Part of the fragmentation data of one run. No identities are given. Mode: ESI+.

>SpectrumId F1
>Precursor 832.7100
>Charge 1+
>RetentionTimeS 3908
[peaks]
184.0011 952
184.9533 74
533.4746 273
535.5022 89
547.5009 503
561.5233 999
563.5879 42
573.6042 45
575.5167 229
589.6400 133
601.5524 47
647.6673 30
691.7070 86
706.5167 65
773.5457 38
814.7968 38
815.7565 289
832.7017 54

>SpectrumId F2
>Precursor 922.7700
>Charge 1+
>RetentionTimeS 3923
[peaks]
311.2075 60
312.2132 72
575.5469 350
576.5298 999
577.5485 940
621.6066 35
622.5397 137
623.5242 145
649.5220 56
650.5692 136
651.5596 171
863.6583 51
887.7299 44
904.7641 33
905.8124 702

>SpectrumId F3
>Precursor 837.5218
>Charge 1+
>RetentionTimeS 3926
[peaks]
183.9816 44
340.0189 117
445.4658 535
463.4835 999
537.4961 36
551.5589 32
563.5476 45
564.5039 36
565.5391 52
566.6236 30
577.6668 36
583.5159 31
651.5628 37
652.5928 284
777.6177 79
778.6550 309
819.7272 53
820.6106 97

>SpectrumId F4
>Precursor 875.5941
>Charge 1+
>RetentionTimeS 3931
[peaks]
321.9632 93
501.5500 701
519.5486 999
545.5308 35
546.5836 46
575.5541 33
576.5519 74
593.5682 33
604.6592 33
618.5760 80
619.4977 37
646.6272 78
647.5414 49
690.6738 68
858.6022 131

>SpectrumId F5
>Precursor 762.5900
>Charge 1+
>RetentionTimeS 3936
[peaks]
184.0140 999
185.0031 271
186.0288 84
577.5527 546
621.6239 47

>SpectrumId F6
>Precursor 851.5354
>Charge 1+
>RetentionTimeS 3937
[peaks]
183.9892 63
311.1796 58
339.9425 107
459.4670 549
477.4644 999
523.5856 122
549.5552 73
550.4654 144
551.5210 332
552.5610 211
576.6069 52
577.5943 394
578.5478 291
579.5367 167
580.6738 70
593.5691 51
594.4865 114
595.5263 91
596.5693 48
605.6697 57
623.5345 73
710.6575 72
791.6897 139
792.6860 107
816.8343 86
833.1301 80
833.8806 219
834.6495 157

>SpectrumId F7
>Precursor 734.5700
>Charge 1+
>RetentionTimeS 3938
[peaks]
184.0305 999
185.0059 53
406.3348 33
463.3080 100
701.5958 160
716.5847 56
717.6096 152
719.6316 44

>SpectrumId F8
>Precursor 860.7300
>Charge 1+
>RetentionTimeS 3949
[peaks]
184.0291 999
185.0059 215
186.0227 46
282.9754 143
284.0817 46
550.6149 106
551.5158 113
560.5808 67
561.5163 155
562.5269 42
563.5626 157
574.5588 39
575.5274 151
578.6271 81
587.6001 81
588.5511 69
589.5662 186
590.5693 40
600.5519 100
601.6281 58
602.6050 48
603.6492 67
605.6591 51
675.6080 79
773.5084 49
825.8070 63
842.8176 110
843.8069 460

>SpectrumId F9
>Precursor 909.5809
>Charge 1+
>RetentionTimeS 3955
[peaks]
184.0730 248
203.1787 32
265.0080 34
283.0185 999
286.9899 105
341.3044 92
627.5342 57
649.5149 150

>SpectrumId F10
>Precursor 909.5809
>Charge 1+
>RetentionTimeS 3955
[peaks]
282.9685 187
535.5333 217
563.5063 184
564.5228 305
627.5931 76
649.5411 999
650.6213 33
667.6290 33
891.4789 37
892.6267 318

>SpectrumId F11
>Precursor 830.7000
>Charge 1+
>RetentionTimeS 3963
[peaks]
184.0307 999
520.5413 70
547.5125 140
548.5197 247
573.4288 32
575.5458 232
576.5397 247
601.5629 80
602.6364 45
645.6122 31
668.7109 129
689.7013 474
771.5825 67
811.8344 83
812.8035 128

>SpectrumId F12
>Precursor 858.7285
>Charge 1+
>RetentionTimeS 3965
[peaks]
184.0119 999
184.8660 32
282.9615 37
535.5217 32
549.5290 75
559.4875 70
561.5078 49
563.5627 76
573.6331 61
575.5803 35
577.5592 196
585.5277 86
587.5472 67
589.6155 53
599.5470 48
601.5506 53
603.6047 65
717.7844 43
823.7872 45
841.7755 298

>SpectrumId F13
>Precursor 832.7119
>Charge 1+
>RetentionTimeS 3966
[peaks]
184.0077 999
184.9260 55
523.5656 38
533.5099 58
535.5165 75
537.5037 43
547.5039 70
549.5527 64
551.5164 47
559.5208 100
561.5000 155
563.5370 109
573.5798 55
575.5164 117
577.5547 143
587.5833 45
594.5229 30
691.7732 34
706.5389 41
797.8287 47
815.7526 161

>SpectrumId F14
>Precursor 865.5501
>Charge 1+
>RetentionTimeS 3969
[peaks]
339.9835 114
473.5020 593
491.5066 999
848.5481 99

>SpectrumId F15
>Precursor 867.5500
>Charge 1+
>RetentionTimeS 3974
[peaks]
340.0332 120
340.9886 57
342.0616 67
473.5283 488
474.4970 298
475.5079 596
491.4952 767
492.5566 570
493.5288 999
782.6311 185
807.6378 61
808.7102 196
849.6263 77
850.6076 237

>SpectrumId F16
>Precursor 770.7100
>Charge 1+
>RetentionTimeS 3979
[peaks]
184.0057 75
495.4888 154
496.4719 479
497.4807 507
523.4933 198
524.5107 718
525.4985 999
552.5330 108
553.5336 155
629.5885 85
711.5753 38

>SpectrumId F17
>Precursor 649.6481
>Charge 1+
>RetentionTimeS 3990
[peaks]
127.0404 103
141.0571 200
155.0402 265
165.1396 64
169.0705 332
183.1382 431
197.1141 432
211.1457 341
225.1651 385
239.1779 538
253.2216 421
257.2744 126
265.3144 60
267.3250 243
281.2879 231
295.2949 75
297.2136 540
337.2965 625
339.3229 201
363.2491 62
367.2725 63
375.3760 874
393.3618 999
593.3786 74
619.6769 86
630.6688 146
631.6807 497
632.6877 98

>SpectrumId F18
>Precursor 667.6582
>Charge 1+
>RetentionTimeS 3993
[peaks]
184.0397 42
244.2055 52
267.1619 49
283.2524 163
284.1933 64
309.3552 54
310.3230 50
311.2806 70
312.2490 47
319.7373 54
411.4832 40
439.0399 55
515.8176 40
533.7457 82
542.7594 63
543.5818 293
544.4319 155
546.9639 61
553.3770 47
554.4181 45
555.3598 127
565.1721 58
610.3279 190
611.5045 298
632.6465 55
649.5677 999
650.3248 211
659.0955 308

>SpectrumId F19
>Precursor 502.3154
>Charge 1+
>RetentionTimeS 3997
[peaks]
264.3102 77
361.2034 680
390.1674 30
415.1971 133
431.2484 48
446.3698 55
459.3109 36
483.4337 39
484.3685 182
485.3394 999

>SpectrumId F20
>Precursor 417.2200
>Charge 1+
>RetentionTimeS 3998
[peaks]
119.0854 999
120.0888 607
121.0920 139

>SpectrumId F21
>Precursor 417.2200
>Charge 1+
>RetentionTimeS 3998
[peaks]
91.0621 40
119.0691 999
120.0695 686
121.0577 203
127.0065 62
127.9547 36
133.0712 48
278.0673 54
279.0917 72
281.1706 35
295.1190 41
296.1110 170
297.1281 289
399.3883 90

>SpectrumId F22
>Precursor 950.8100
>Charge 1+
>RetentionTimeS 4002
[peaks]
311.2521 45
312.1929 45
603.5853 311
604.5895 999
605.5540 887
606.2578 47
649.5760 64
650.5549 225
651.5524 292
915.7874 40
933.8398 624

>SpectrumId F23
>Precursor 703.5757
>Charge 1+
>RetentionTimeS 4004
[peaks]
184.0647 999
339.2633 33
340.3499 41
364.2610 155
365.2477 136
685.7100 175

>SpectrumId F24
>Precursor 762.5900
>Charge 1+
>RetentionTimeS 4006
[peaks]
184.0260 999
184.9992 222
186.0193 81
378.3173 33
577.5637 440
621.7079 52
744.6552 44

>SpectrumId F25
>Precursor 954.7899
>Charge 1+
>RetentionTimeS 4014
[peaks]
351.2631 59
604.6541 48
609.5997 498
625.5539 368
626.5730 676
627.6231 49
650.5347 61
671.4976 471
672.5442 999
673.6052 51
697.5681 384
937.7785 411

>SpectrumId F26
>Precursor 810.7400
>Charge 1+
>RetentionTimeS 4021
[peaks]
184.0016 128
509.5212 104
510.4993 282
511.5061 250
522.4818 69
523.4966 288
524.5117 547
525.5002 568
535.5267 201
536.4953 603
537.4993 999
538.5042 346
539.5129 339
549.5168 104
550.5093 318
551.5060 522
552.5286 91
553.5389 110
563.5540 155
564.5410 612
565.5352 849
579.5392 80
625.5613 101
630.6420 200
648.7532 80
751.5635 251
752.5900 58
793.7105 264

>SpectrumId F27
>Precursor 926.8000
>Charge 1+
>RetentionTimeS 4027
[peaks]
576.5397 32
577.5677 74
578.5735 130
579.5590 136
580.5552 34
603.5758 55
604.5777 162
605.5618 186
625.5625 46
626.5614 177
627.5596 203
652.5936 80
653.5753 128
891.8203 52
909.8307 999

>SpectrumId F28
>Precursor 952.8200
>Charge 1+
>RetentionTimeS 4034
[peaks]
603.5676 76
604.5934 229
605.5828 215
651.5863 75
652.5818 294
653.5877 382
917.8510 48
935.8647 999

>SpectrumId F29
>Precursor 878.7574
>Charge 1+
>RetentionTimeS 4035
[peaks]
95.0855 33
184.0732 999
265.2515 34
577.5176 58
578.5134 112
579.5216 79
605.5400 55
606.5452 39
607.5443 32

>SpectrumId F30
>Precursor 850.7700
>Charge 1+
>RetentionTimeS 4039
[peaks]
549.5460 410
550.5203 999
551.5048 635
575.5408 60
576.5364 169
577.5368 218
578.5477 213
579.5396 147
603.5718 111
604.5644 365
605.5508 280
832.7653 180
833.7814 207

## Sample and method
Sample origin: Homo sapiens
Mass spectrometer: LTQ Orbitrap Velos
Preparation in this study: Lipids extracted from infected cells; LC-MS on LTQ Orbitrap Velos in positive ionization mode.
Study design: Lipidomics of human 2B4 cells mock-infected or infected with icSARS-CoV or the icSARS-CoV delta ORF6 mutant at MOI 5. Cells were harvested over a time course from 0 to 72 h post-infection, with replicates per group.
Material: cells
Treatment: icSARS-CoV infection
Dose: MOI 5
Strain: 2B4
Time: 60 h post-infection
Method: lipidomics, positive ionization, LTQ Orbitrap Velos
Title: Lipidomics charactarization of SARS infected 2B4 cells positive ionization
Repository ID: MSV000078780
